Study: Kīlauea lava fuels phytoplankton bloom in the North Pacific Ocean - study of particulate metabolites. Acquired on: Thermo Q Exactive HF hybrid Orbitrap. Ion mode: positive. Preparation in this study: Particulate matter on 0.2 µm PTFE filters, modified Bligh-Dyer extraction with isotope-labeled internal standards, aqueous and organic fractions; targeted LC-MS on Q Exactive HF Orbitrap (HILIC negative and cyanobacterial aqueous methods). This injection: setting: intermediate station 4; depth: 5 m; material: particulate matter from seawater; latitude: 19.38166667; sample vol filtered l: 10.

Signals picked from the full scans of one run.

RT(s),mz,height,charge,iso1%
102,302.1963,1.2e5,-,-
102,160.0229,8.5e4,-,-
102,186.9810,7.7e4,-,-
102,111.5222,5.8e4,-,-
102,167.0702,4.2e4,-,-
103,238.0674,4.4e4,-,-
103,200.9907,4.4e4,-,-
103,128.0708,4.5e4,-,-
103,213.9695,4.4e4,-,-
103,148.5225,4.1e4,-,-
103,236.9853,1.0e5,-,-
103,196.1160,8.5e4,-,-
103,116.9722,6.8e4,-,-
103,197.1222,6.5e4,-,-
104,171.9930,8.0e5,-,-
104,216.0950,1.8e5,-,-
104,245.1360,8.2e4,-,-
104,195.1098,5.6e4,-,-
104,215.0896,2.4e5,-,-
104,303.8838,9.3e4,-,-
104,141.9835,7.6e4,-,-
104,183.1380,3.9e4,-,-
104,115.9644,2.1e5,-,-
104,184.5400,6.2e4,-,-
104,103.0323,4.3e4,-,-
104,140.9958,4.2e4,-,-
105,94.5468,2.1e5,-,-
105,172.9774,6.9e4,-,-
105,200.9913,5.2e4,-,-
105,281.1497,5.5e4,-,-
106,129.0534,4.2e4,-,-
106,155.9746,4.0e4,-,-
106,114.0737,3.8e5,-,-
106,94.5463,2.0e5,-,-
106,193.1436,8.9e4,-,-
107,215.1254,6.0e5,1,9
107,208.5750,5.0e4,-,-
107,238.2014,4.4e4,-,-
107,97.0289,3.9e4,-,-
107,134.0636,3.8e4,-,-
107,270.1336,5.3e4,-,-
108,295.1290,1.3e5,-,-
109,130.1592,2.6e5,-,-
109,226.0532,1.6e5,-,-
109,99.0141,8.7e4,-,-
110,111.9687,1.6e5,-,-
110,141.9836,7.8e4,-,-
110,228.1052,6.7e4,-,-
110,170.0270,9.9e4,-,-
110,94.5466,2.0e5,-,-
111,217.9891,4.1e4,-,-
111,99.0141,9.2e4,-,-
111,227.2007,4.0e4,-,-
112,160.0229,7.6e4,-,-
112,180.5748,7.6e4,-,-
113,385.1105,2.2e5,-,-
113,407.0925,8.4e4,-,-
113,141.9835,8.3e4,-,-
113,200.9724,1.6e5,-,-
113,141.0546,4.6e4,-,-
114,259.0999,9.0e4,-,-
114,214.9005,3.8e4,-,-
114,171.1015,7.2e4,-,-
115,176.9720,4.6e5,-,-
115,171.1014,8.3e4,-,-
115,180.5746,4.6e4,-,-
116,146.9614,1.3e5,-,-
116,167.0685,4.5e4,-,-
116,230.0981,5.4e4,-,-
116,167.0702,4.6e4,-,-
116,209.1194,1.1e5,-,-
116,147.0664,4.7e4,-,-
116,207.1097,3.9e4,-,-
117,192.0928,1.3e5,-,-
117,227.0792,6.8e4,-,-
117,146.0601,6.5e4,-,-
117,113.0359,4.0e4,-,-
117,130.0653,3.9e4,-,-
117,133.9748,6.5e4,-,-
117,144.0808,4.9e4,-,-
117,141.9834,9.3e4,-,-
117,179.0864,4.0e4,-,-
119,114.9673,6.2e4,-,-
119,94.5467,1.7e5,-,-
119,200.9913,5.2e4,-,-
119,180.5746,4.9e4,-,-
120,246.1701,4.5e4,-,-
121,157.9739,3.8e4,-,-
121,171.1015,7.0e4,-,-
121,195.1017,5.8e4,-,-
121,248.0507,7.9e4,-,-
121,214.9006,4.0e4,-,-
121,213.2830,3.8e4,-,-
122,128.9509,5.8e5,-,-
122,167.0696,4.0e4,-,-
123,94.5463,1.7e5,-,-
123,141.9835,8.5e4,-,-
123,168.0958,1.5e5,-,-
123,190.0777,4.4e4,-,-
123,180.5745,4.2e4,-,-
123,246.0074,4.0e4,-,-
124,150.0852,1.6e5,-,-
124,200.9907,4.1e4,-,-
124,99.0141,7.9e4,-,-
125,171.1014,7.6e4,-,-
125,167.0339,4.7e4,-,-
126,99.0141,7.8e4,-,-
126,349.1834,4.8e5,1,15
126,216.0962,1.5e5,-,-
126,141.9834,8.2e4,-,-
126,327.2014,5.7e5,1,16
126,372.2593,2.6e5,1,15
127,259.1476,3.5e5,-,-
127,160.0228,7.6e4,-,-
127,180.5746,5.1e4,-,-
128,298.0970,1.8e5,-,-
128,314.0918,7.5e4,-,-
128,232.1197,6.7e4,-,-
128,253.1911,4.4e4,-,-
128,158.1540,4.2e4,-,-
128,99.0141,1.0e5,-,-
128,169.0860,8.4e4,-,-
128,183.0629,3.9e4,-,-
128,216.0949,1.4e5,-,-
129,136.0758,6.4e4,-,-
129,200.9906,3.9e4,-,-
129,124.0414,4.4e5,-,-
129,94.5466,1.6e5,-,-
129,213.2833,5.3e4,-,-
129,214.9004,5.1e4,-,-
129,404.2493,3.9e4,-,-
130,167.0702,3.9e4,-,-
130,180.5745,4.2e4,-,-
130,141.9835,7.5e4,-,-
131,358.2073,1.9e5,-,-
131,172.9964,3.9e4,-,-
132,222.5859,4.4e4,-,-
132,227.1754,2.2e5,1,13
132,216.0955,1.5e5,-,-
132,141.9835,8.2e4,-,-
132,200.9909,4.3e4,-,-
133,165.0458,3.9e4,-,-
133,189.0597,3.8e4,-,-
134,284.1493,5.5e4,-,-
134,114.9645,6.6e4,-,-
135,141.9835,7.7e4,-,-
135,171.1016,6.4e4,-,-
136,94.5463,1.4e5,-,-
136,158.1176,5.3e4,-,-
136,372.1866,4.1e4,-,-
138,200.9911,4.9e4,-,-
138,141.9834,6.5e4,-,-
138,128.1072,6.7e4,-,-
139,174.1125,8.1e4,-,-
139,180.5748,5.5e4,-,-
139,156.1020,5.3e4,-,-
140,111.0206,5.3e5,-,-
140,111.5222,5.0e4,-,-
140,94.5461,1.7e5,-,-
141,245.1861,1.4e5,-,-
141,97.5149,9.2e4,-,-
141,141.9835,7.7e4,-,-
141,173.9596,4.5e4,-,-
141,122.0195,3.0e5,-,-
141,99.5127,2.2e5,-,-
141,102.0135,1.9e5,-,-
141,189.9798,7.0e4,-,-
141,132.0037,8.6e4,-,-
142,130.0081,5.7e5,-,-
142,146.0918,8.6e4,-,-
142,148.5722,7.0e4,-,-
142,147.6417,6.8e4,-,-
142,222.5840,8.1e4,-,-
142,141.9834,7.8e4,-,-
142,255.9442,7.5e4,-,-
142,181.1273,6.1e4,-,-
142,133.0857,5.3e4,-,-
142,245.9155,4.4e4,-,-
142,124.0414,3.9e5,-,-
142,134.0935,2.4e5,-,-
142,121.0952,1.1e5,-,-
142,118.0733,7.8e4,-,-
142,275.8889,6.6e4,-,-
142,378.2149,5.1e4,-,-
142,90.5075,4.2e4,-,-
142,152.0164,3.9e4,-,-
143,146.0934,2.0e5,-,-
143,184.9856,1.6e5,-,-
143,120.0890,7.3e4,-,-
143,171.1013,7.2e4,-,-
143,159.0062,5.2e4,-,-
143,117.0671,4.0e4,-,-
143,164.1263,6.4e5,-,-
143,169.9977,6.0e4,-,-
143,94.5460,1.8e5,-,-
143,160.1333,8.8e4,-,-
143,139.9822,8.8e4,-,-
143,273.1268,5.9e4,-,-
143,217.9539,4.2e4,-,-
143,151.0915,1.0e5,-,-
